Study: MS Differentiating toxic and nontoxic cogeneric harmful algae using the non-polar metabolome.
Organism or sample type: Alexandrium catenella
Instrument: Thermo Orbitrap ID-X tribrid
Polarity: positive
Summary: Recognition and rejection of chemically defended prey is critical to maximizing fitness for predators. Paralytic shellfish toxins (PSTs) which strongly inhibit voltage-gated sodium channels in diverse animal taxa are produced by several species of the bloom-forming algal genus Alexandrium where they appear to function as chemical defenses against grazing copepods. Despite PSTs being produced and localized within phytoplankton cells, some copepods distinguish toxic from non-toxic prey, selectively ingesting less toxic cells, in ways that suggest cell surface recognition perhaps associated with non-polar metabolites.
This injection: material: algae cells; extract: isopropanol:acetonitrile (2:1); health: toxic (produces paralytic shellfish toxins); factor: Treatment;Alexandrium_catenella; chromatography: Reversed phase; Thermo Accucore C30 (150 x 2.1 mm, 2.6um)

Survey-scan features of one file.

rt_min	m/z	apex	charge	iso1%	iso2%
2.02	652.442	1.5e6	1	32	-
2.02	702.536	1.0e6	1	38	-
2.02	575.398	8.4e5	1	21	-
2.02	864.626	3.7e5	1	58	-
2.03	1278.745	2.9e6	1	91	38
2.03	963.567	2.9e6	2	128	-
2.03	570.358	1.1e6	1	38	-
2.03	712.463	6.9e5	1	47	-
2.03	820.599	6.2e5	1	49	-
2.03	580.343	4.8e5	1	29	-
2.03	517.310	4.4e5	-	-	-
2.03	173.448	4.3e5	-	-	-
2.03	595.342	4.2e5	1	38	-
2.04	648.891	2.6e6	1	11	-
2.04	463.131	2.0e6	1	10	18
2.04	535.321	1.8e6	1	43	-
2.04	630.379	8.7e5	1	56	-
2.04	776.573	7.7e5	1	61	-
2.04	464.130	7.4e5	-	-	-
2.04	977.583	5.3e5	2	98	-
2.04	297.082	5.1e5	-	-	-
2.04	223.064	4.8e5	-	-	-
2.04	966.045	4.7e5	2	124	-
2.04	445.120	4.6e5	1	40	-
2.04	181.122	4.5e5	-	-	-
2.04	571.342	4.1e5	1	42	-
2.04	662.405	3.8e5	2	88	-
2.04	662.448	3.5e5	-	-	-
2.05	360.363	3.7e6	1	35	5
2.05	574.395	2.6e6	-	-	-
2.05	614.484	1.9e6	1	36	-
2.05	658.510	1.4e6	1	37	-
2.05	732.547	1.3e6	1	39	-
2.05	604.406	1.2e6	1	38	-
2.05	508.188	1.1e6	-	-	-
2.05	752.473	8.3e5	1	54	-
2.05	480.157	8.2e5	1	23	-
2.05	1306.776	7.8e5	1	65	30
2.05	371.101	7.7e5	1	26	-
2.05	602.426	5.4e5	1	46	-
2.05	1283.700	3.9e5	1	73	-
2.05	670.452	3.6e5	-	-	-
2.06	526.431	2.6e6	1	27	-
2.06	570.458	2.1e6	1	32	-
2.06	482.405	2.0e6	1	30	-
2.06	688.521	1.6e6	1	43	-
2.06	975.660	7.5e5	-	-	-
2.06	974.656	7.4e5	-	-	-
2.06	656.437	6.7e5	1	34	-
2.06	666.458	6.3e5	1	33	-
2.06	719.471	5.8e5	1	24	-
2.06	524.416	5.5e5	-	-	-
2.06	501.340	5.5e5	-	-	-
2.06	485.290	3.5e6	1	30	-
2.06	507.272	2.7e6	1	29	-
2.06	644.494	1.8e6	1	42	7
2.06	615.404	7.8e5	-	-	-
2.06	988.672	5.5e5	1	82	-
2.06	428.373	3.8e5	-	-	-
2.07	438.379	1.6e6	1	27	-
2.07	588.411	1.1e6	1	34	-
2.07	529.327	8.8e5	1	31	-
2.07	573.390	6.6e5	-	-	-
2.07	522.436	4.3e5	1	29	-
2.07	543.343	3.9e5	-	-	-
2.08	600.468	2.3e6	1	32	-
2.08	480.389	1.4e6	1	21	-
2.08	572.395	1.4e6	1	31	-
2.08	391.263	1.3e6	1	36	-
2.08	457.314	5.4e5	-	-	-
2.08	586.410	5.0e5	1	44	-
2.08	385.342	3.9e5	-	-	-
2.08	466.410	3.7e5	-	-	-
2.09	556.442	2.9e6	1	30	-
2.09	394.353	9.6e5	1	26	-
2.09	520.355	6.6e5	1	37	-
2.09	562.402	6.2e5	1	26	-
2.09	422.384	6.1e5	1	22	-
2.09	377.326	5.4e5	1	28	-
2.09	378.358	3.6e5	1	27	-
2.10	408.332	3.6e6	1	19	-
2.10	512.416	2.8e6	1	30	-
2.10	472.363	1.3e6	1	27	-
2.10	436.363	9.9e5	1	24	-
2.10	413.287	5.5e5	1	19	-
2.10	478.410	5.0e5	-	-	-
2.10	671.272	4.2e5	1	39	-
2.10	350.326	3.5e5	1	19	-
2.11	641.188	2.4e6	1	38	13
2.11	701.246	2.2e6	1	49	13
2.11	746.520	6.6e5	1	57	-
2.11	663.170	6.5e5	1	39	-
2.11	372.395	5.1e5	1	31	-
2.11	616.406	4.5e5	1	38	-
2.11	640.180	3.9e5	-	-	-
2.11	473.345	3.8e5	-	-	-
2.12	468.389	3.1e6	1	27	-
2.12	626.426	1.4e6	1	43	-
2.12	399.377	9.9e5	1	25	-
2.12	496.421	5.8e5	1	34	-
